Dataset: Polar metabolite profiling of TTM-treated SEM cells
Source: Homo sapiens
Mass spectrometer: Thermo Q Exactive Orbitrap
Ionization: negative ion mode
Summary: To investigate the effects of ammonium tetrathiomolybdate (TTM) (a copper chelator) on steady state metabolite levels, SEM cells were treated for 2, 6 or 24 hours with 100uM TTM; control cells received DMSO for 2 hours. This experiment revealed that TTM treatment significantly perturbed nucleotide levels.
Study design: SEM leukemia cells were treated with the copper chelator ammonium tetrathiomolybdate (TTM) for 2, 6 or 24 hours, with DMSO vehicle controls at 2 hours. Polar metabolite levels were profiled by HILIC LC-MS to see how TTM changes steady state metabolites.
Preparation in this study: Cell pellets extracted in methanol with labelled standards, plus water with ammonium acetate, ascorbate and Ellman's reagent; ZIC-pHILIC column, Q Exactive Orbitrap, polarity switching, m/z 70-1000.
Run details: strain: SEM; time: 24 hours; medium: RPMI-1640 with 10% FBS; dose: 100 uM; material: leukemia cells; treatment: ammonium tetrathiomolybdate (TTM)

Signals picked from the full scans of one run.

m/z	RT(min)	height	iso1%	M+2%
167.107	1.77	4.4e5	-	-
503.972	1.77	3.9e5	-	-
141.092	1.77	3.8e5	-	-
269.102	1.77	2.9e5	-	-
349.202	1.77	2.5e5	-	-
197.081	1.77	2.2e5	-	-
125.097	1.77	2.1e5	-	-
849.609	1.79	1.1e6	-	-
227.128	1.79	3.1e5	-	-
146.024	1.79	2.5e5	-	-
280.047	1.79	2.3e5	-	-
243.123	1.79	2.1e5	-	-
267.123	1.81	2.7e5	-	-
96.970	1.81	2.1e5	-	-
241.108	1.83	4.8e5	-	-
747.038	1.85	3.2e5	-	-
199.982	1.85	2.3e5	-	-
757.097	1.85	2.3e5	-	-
854.594	1.85	2.2e5	-	-
766.578	1.85	2.1e5	-	-
639.900	1.87	6.2e5	31	-
349.977	1.87	4.0e5	-	-
248.973	1.87	2.5e5	-	-
221.081	1.87	2.4e5	-	-
745.559	1.89	4.2e5	-	-
181.087	1.89	2.9e5	-	-
376.973	1.89	2.4e5	-	-
214.009	1.89	2.2e5	-	-
228.095	1.89	2.2e5	-	-
807.597	1.89	2.2e5	-	-
211.097	1.91	6.9e5	-	-
143.915	1.91	3.5e5	-	-
753.566	1.91	2.7e5	-	-
251.482	1.93	2.8e5	-	-
235.121	1.93	2.6e5	-	-
448.307	1.93	2.4e5	-	-
226.029	1.93	2.2e5	-	-
591.942	1.99	2.3e5	-	-
212.011	2.01	5.5e5	-	-
143.107	2.02	1.7e6	12	-
279.044	2.02	1.2e6	-	-
221.045	2.02	9.0e5	-	-
354.961	2.02	3.0e5	-	-
261.097	2.02	2.6e5	-	-
182.988	2.02	2.5e5	-	-
257.981	2.02	2.2e5	-	-
598.959	2.02	2.2e5	-	-
283.191	2.02	2.1e5	-	-
209.118	2.02	2.1e5	-	-
242.176	2.04	1.4e6	17	-
323.034	2.04	5.2e5	-	-
257.102	2.04	2.1e5	-	-
194.905	2.06	1.4e6	-	-
203.092	2.06	4.7e5	-	-
344.026	2.06	2.5e5	-	-
457.052	2.08	1.3e6	29	-
596.961	2.08	8.0e5	31	-
209.045	2.08	4.8e5	-	-
272.882	2.08	3.9e5	-	-
413.063	2.08	3.0e5	-	-
199.097	2.08	2.6e5	-	-
195.905	2.08	2.2e5	-	-
135.030	2.10	9.8e5	-	-
393.980	2.10	6.6e5	-	-
129.092	2.12	1.4e6	-	-
312.054	2.12	6.5e5	-	-
197.996	2.12	6.3e5	-	-
201.113	2.12	5.4e5	-	-
729.564	2.12	2.4e5	-	-
185.118	2.12	2.1e5	-	-
195.029	2.14	3.3e6	10	-
245.102	2.14	2.5e5	-	-
199.993	2.14	2.4e5	-	-
228.160	2.14	2.3e5	-	-
561.969	2.16	2.9e5	-	-
299.040	2.18	1.2e6	17	-
297.025	2.18	4.8e5	-	-
213.113	2.18	4.0e5	-	-
154.947	2.18	2.7e5	-	-
238.127	2.18	2.7e5	-	-
137.940	2.18	2.5e5	-	-
231.087	2.18	2.4e5	-	-
232.924	2.18	2.3e5	-	-
536.043	2.18	2.1e5	-	-
295.898	2.20	3.1e5	-	-
153.022	2.20	2.3e5	-	-
171.102	2.22	1.3e6	13	-
834.623	2.22	2.3e5	-	-
201.981	2.22	2.1e5	-	-
529.996	2.24	3.7e5	-	-
212.020	2.24	3.4e5	-	-
175.097	2.24	2.8e5	-	-
149.992	2.24	2.3e5	-	-
187.097	2.26	6.5e5	-	-
169.087	2.26	5.5e5	-	-
207.012	2.26	2.2e5	-	-
115.076	2.28	2.4e6	8	-
126.995	2.28	1.8e6	-	-
141.982	2.28	1.6e6	-	-
125.987	2.28	1.1e6	-	-
128.992	2.28	6.2e5	-	-
322.907	2.28	6.2e5	-	-
143.979	2.28	5.8e5	-	-
183.102	2.28	4.6e5	-	-
178.983	2.28	4.4e5	-	-
334.050	2.28	3.5e5	-	-
183.049	2.28	2.3e5	-	-
71.889	2.28	2.2e5	-	-
199.975	2.29	3.5e6	7	31
239.055	2.29	2.1e6	14	-
152.035	2.29	1.2e6	-	-
425.003	2.29	9.4e5	-	-
155.071	2.29	4.6e5	-	-
127.985	2.29	3.8e5	-	-
320.034	2.29	3.2e5	-	-
199.009	2.29	2.6e5	-	-
623.980	2.29	2.2e5	-	-
336.020	2.29	2.2e5	-	-
213.963	2.31	1.9e6	-	-
197.012	2.31	4.8e5	-	-
148.998	2.31	4.1e5	-	-
850.003	2.31	2.2e5	-	-
129.055	2.33	1.4e6	-	-
167.048	2.33	4.9e5	-	-
178.999	2.33	4.0e5	-	-
246.034	2.35	5.7e5	-	-
140.035	2.35	5.1e5	-	-
349.977	2.35	2.7e5	-	-
255.087	2.35	2.3e5	-	-
172.025	2.37	4.5e5	-	-
422.972	2.37	3.9e5	-	-
71.890	2.37	3.7e5	-	-
120.901	2.37	3.1e5	-	-
211.061	2.37	2.1e5	-	-
116.907	2.39	8.8e5	-	-
162.894	2.39	3.3e5	-	-
257.030	2.39	2.1e5	-	-
160.897	2.41	3.7e5	-	-
369.046	2.41	3.4e5	-	-
456.972	2.41	3.1e5	-	-
118.904	2.43	1.0e6	-	-
196.025	2.43	8.5e5	-	-
151.040	2.43	7.8e5	-	-
192.030	2.43	5.9e5	-	-
225.076	2.43	5.8e5	-	-
195.066	2.43	3.5e5	-	-
148.987	2.43	3.1e5	-	-
269.066	2.43	3.0e5	-	-
169.014	2.45	1.1e6	-	-
490.881	2.45	7.9e5	-	-
329.051	2.45	7.6e5	-	-
178.984	2.45	5.3e5	-	-
350.984	2.45	2.9e5	-	-
149.035	2.45	2.7e5	-	-
242.066	2.47	5.1e5	-	-
325.165	2.47	2.5e5	-	-
131.071	2.49	9.2e5	-	-
151.005	2.49	5.2e5	-	-
149.993	2.51	3.9e5	-	-
482.348	2.51	2.4e5	-	-
129.019	2.53	1.2e6	-	-
192.066	2.53	6.1e5	-	-
212.012	2.53	2.7e5	-	-
323.034	2.53	2.3e5	-	-
240.051	2.55	1.4e6	14	-
261.936	2.55	1.1e6	-	-
126.011	2.55	8.0e5	-	-
172.991	2.55	3.2e5	-	-
91.022	2.56	1.7e6	-	-
93.034	2.56	3.9e5	-	-
91.030	2.56	2.5e5	-	-
215.019	2.58	1.0e6	-	-
178.985	2.58	6.7e5	-	-
165.996	2.58	4.1e5	-	-
307.959	2.58	2.5e5	-	-
508.011	2.58	2.2e5	-	-
284.023	2.60	3.6e5	-	-
161.989	2.62	2.5e6	-	-
220.018	2.62	2.1e6	-	-
223.985	2.62	2.1e6	-	-
136.994	2.62	2.1e6	-	-
172.958	2.62	7.7e5	-	-
186.040	2.62	7.1e5	-	-
449.969	2.62	3.5e5	-	-
197.996	2.62	3.2e5	-	-
221.081	2.62	2.1e5	-	-
147.020	2.64	3.4e6	9	-
83.014	2.64	1.3e6	-	-
223.024	2.64	7.8e5	-	-
364.060	2.64	6.3e5	-	-
207.029	2.64	6.2e5	-	-
179.988	2.64	4.6e5	-	-
245.102	2.64	2.1e5	-	-
239.019	2.66	9.1e5	-	-
245.066	2.66	8.6e5	-	-
457.053	2.66	5.0e5	-	-
397.947	2.66	3.4e5	-	-
209.009	2.68	3.4e6	11	-
407.001	2.68	1.1e6	20	-
454.317	2.68	9.0e5	33	-
327.035	2.68	4.5e5	-	-
198.954	2.68	3.3e5	-	-
196.033	2.68	2.5e5	-	-
147.056	2.70	2.2e6	10	-
448.965	2.70	1.6e6	-	-
136.040	2.70	7.8e5	-	-
101.061	2.70	7.2e5	-	-
219.041	2.70	5.8e5	-	-
225.003	2.70	3.8e5	-	-
312.054	2.70	3.4e5	-	-
213.076	2.70	2.4e5	-	-
315.035	2.70	2.3e5	-	-
173.018	2.70	2.3e5	-	-
742.953	2.70	2.2e5	-	-
418.035	2.72	3.0e5	-	-
226.072	2.74	8.0e5	-	-
179.000	2.74	6.0e5	-	-
149.000	2.74	4.1e5	-	-
355.067	2.74	2.5e5	-	-
198.012	2.74	2.5e5	-	-
291.072	2.74	2.2e5	-	-
270.061	2.76	2.1e6	-	-
194.045	2.76	1.9e6	11	-
241.035	2.76	1.7e6	15	-
255.050	2.76	1.4e6	-	-
261.061	2.76	7.8e5	-	-
468.952	2.76	5.8e5	-	-
297.025	2.76	5.2e5	-	-
201.040	2.76	4.7e5	-	-
149.993	2.76	3.4e5	-	-
185.009	2.76	3.1e5	-	-
133.994	2.76	2.8e5	-	-
236.056	2.76	2.7e5	-	-
135.002	2.76	2.6e5	-	-
235.024	2.76	2.2e5	-	-
211.024	2.78	7.9e5	-	-
150.056	2.78	3.8e5	-	-
159.030	2.78	3.1e5	-	-
206.046	2.78	2.9e5	-	-
138.056	2.78	2.4e5	-	-
529.996	2.78	2.4e5	-	-
165.055	2.78	2.0e5	-	-
359.001	2.80	9.3e5	-	-
143.979	2.80	2.6e5	-	-
265.035	2.80	2.4e5	-	-
224.977	2.82	1.2e6	-	-
389.008	2.82	5.0e5	-	-
213.004	2.82	3.3e5	-	-
271.065	2.82	2.7e5	-	-
256.054	2.82	2.3e5	-	-
182.045	2.84	3.1e6	10	-
254.066	2.84	1.2e6	13	-
157.014	2.84	8.0e5	-	-
141.019	2.84	6.5e5	-	-
180.030	2.84	5.2e5	-	-
111.008	2.84	4.8e5	-	-
322.049	2.84	4.3e5	-	-
208.025	2.84	3.9e5	-	-
178.014	2.84	2.8e5	-	-
229.071	2.84	2.0e5	-	-
165.019	2.85	2.9e6	10	-
353.049	2.85	1.8e6	22	-
123.056	2.85	1.6e6	-	-
453.024	2.85	8.3e5	-	-
258.920	2.85	4.4e5	-	-
582.990	2.85	4.0e5	-	-
179.035	2.85	3.2e5	-	-
310.002	2.85	3.1e5	-	-
415.006	2.85	2.7e5	-	-
327.072	2.85	2.5e5	-	-
167.047	2.85	2.1e5	-	-
281.030	2.85	2.0e5	-	-
189.040	2.87	1.9e6	-	-
199.024	2.87	1.6e6	-	-
178.051	2.87	9.7e5	-	-
350.045	2.87	7.8e5	-	-
225.040	2.87	7.7e5	-	-
178.984	2.87	6.1e5	-	-
224.056	2.87	5.2e5	-	-
126.019	2.87	5.0e5	-	-
210.077	2.87	4.1e5	-	-
238.035	2.87	3.9e5	-	-
148.988	2.87	3.4e5	-	-
208.061	2.87	2.6e5	-	-
229.035	2.89	1.0e6	-	-
224.020	2.89	6.3e5	-	-
178.985	2.89	6.0e5	-	-
82.030	2.89	5.9e5	-	-
127.040	2.89	5.6e5	-	-
267.050	2.89	4.3e5	-	-
108.045	2.89	4.2e5	-	-
295.045	2.89	3.1e5	-	-
260.049	2.89	2.5e5	-	-
127.985	2.89	2.3e5	-	-
412.027	2.89	2.1e5	-	-
396.947	2.91	9.9e5	-	-
252.051	2.91	3.4e5	-	-
284.077	2.91	2.7e5	-	-
179.002	2.91	2.3e5	-	-
181.061	2.91	2.3e5	-	-
162.992	2.91	2.1e5	-	-
226.035	2.93	1.4e6	-	-
181.014	2.93	4.1e5	-	-
98.025	2.93	3.0e5	-	-
150.019	2.93	2.7e5	-	-
149.035	2.93	2.5e5	-	-
268.046	2.93	2.3e5	-	-
198.040	2.95	1.2e6	-	-
313.056	2.95	1.1e6	15	-
222.040	2.95	6.5e5	-	-
139.051	2.95	6.1e5	-	-
265.046	2.95	3.9e5	-	-
328.013	2.95	3.8e5	-	-
289.056	2.95	3.6e5	-	-
294.061	2.95	2.8e5	-	-
722.514	2.95	2.5e5	-	-
365.044	2.95	2.4e5	-	-
325.056	2.95	2.3e5	-	-
259.045	2.97	1.5e6	-	-
213.040	2.97	1.0e6	-	-
202.035	2.97	8.3e5	-	-
414.919	2.97	6.5e5	-	-
297.061	2.97	5.4e5	-	-
181.050	2.97	5.4e5	-	-
283.045	2.97	4.7e5	-	-
347.098	2.97	3.5e5	-	-
266.066	2.97	2.3e5	-	-
287.040	2.99	1.5e6	15	-
142.051	2.99	5.7e5	-	-
788.547	2.99	5.4e5	-	-
480.890	2.99	4.6e5	-	-
237.040	2.99	3.6e5	-	-
345.046	2.99	2.9e5	-	-
209.056	2.99	2.6e5	-	-
280.046	2.99	2.5e5	-	-
160.897	2.99	2.4e5	-	-
152.971	3.01	2.1e6	-	-
210.040	3.01	1.3e6	-	-
196.061	3.01	1.1e6	-	-
137.024	3.01	9.2e5	-	-
462.898	3.01	8.5e5	-	-
139.040	3.01	7.8e5	-	-
271.045	3.01	6.2e5	-	-
253.035	3.01	4.6e5	-	-
123.020	3.01	4.4e5	-	-
359.062	3.01	4.3e5	-	-
121.983	3.01	3.5e5	-	-
311.040	3.01	3.4e5	-	-
187.061	3.01	2.8e5	-	-
312.072	3.01	2.7e5	-	-
151.963	3.03	1.2e6	-	-
317.051	3.03	5.9e5	-	-
217.035	3.03	3.3e5	-	-
227.056	3.03	3.2e5	-	-
166.998	3.03	2.2e5	-	-
647.989	3.05	1.2e6	-	-
124.040	3.05	9.9e5	-	-
363.108	3.05	7.2e5	-	-
166.984	3.05	6.0e5	-	-
211.061	3.05	4.6e5	-	-
213.981	3.05	3.7e5	-	-
197.056	3.05	3.7e5	-	-
285.025	3.05	2.8e5	-	-
887.565	3.05	2.7e5	-	-
264.051	3.05	2.4e5	-	-
238.072	3.05	2.4e5	-	-
371.061	3.05	2.1e5	-	-
260.922	3.07	9.8e5	-	-
287.077	3.07	2.7e5	-	-
168.030	3.09	2.1e6	-	-
183.029	3.09	1.5e6	-	-
168.966	3.09	7.6e5	-	-
234.061	3.09	7.2e5	-	-
216.933	3.09	6.2e5	-	-
469.055	3.09	5.5e5	-	-
215.056	3.09	4.1e5	-	-
343.067	3.09	3.8e5	-	-
180.996	3.09	3.8e5	-	-
349.008	3.09	3.4e5	-	-
203.056	3.09	3.4e5	-	-
347.034	3.09	3.3e5	-	-
95.025	3.09	3.2e5	-	-
362.993	3.09	3.1e5	-	-
99.045	3.09	2.8e5	-	-
169.050	3.09	2.7e5	-	-
233.066	3.09	2.1e5	-	-
180.066	3.09	2.0e5	-	-
392.985	3.10	1.7e6	20	-
243.050	3.10	1.3e6	-	-
228.051	3.10	1.1e6	-	-
231.050	3.10	1.0e6	-	-
273.061	3.10	7.7e5	-	-
551.017	3.10	7.5e5	-	-
282.061	3.10	5.0e5	-	-
319.969	3.10	5.0e5	-	-
258.061	3.10	3.9e5	-	-
315.072	3.10	3.4e5	-	-
331.067	3.10	2.8e5	-	-
96.009	3.10	2.0e5	-	-
410.959	3.12	2.9e6	19	-
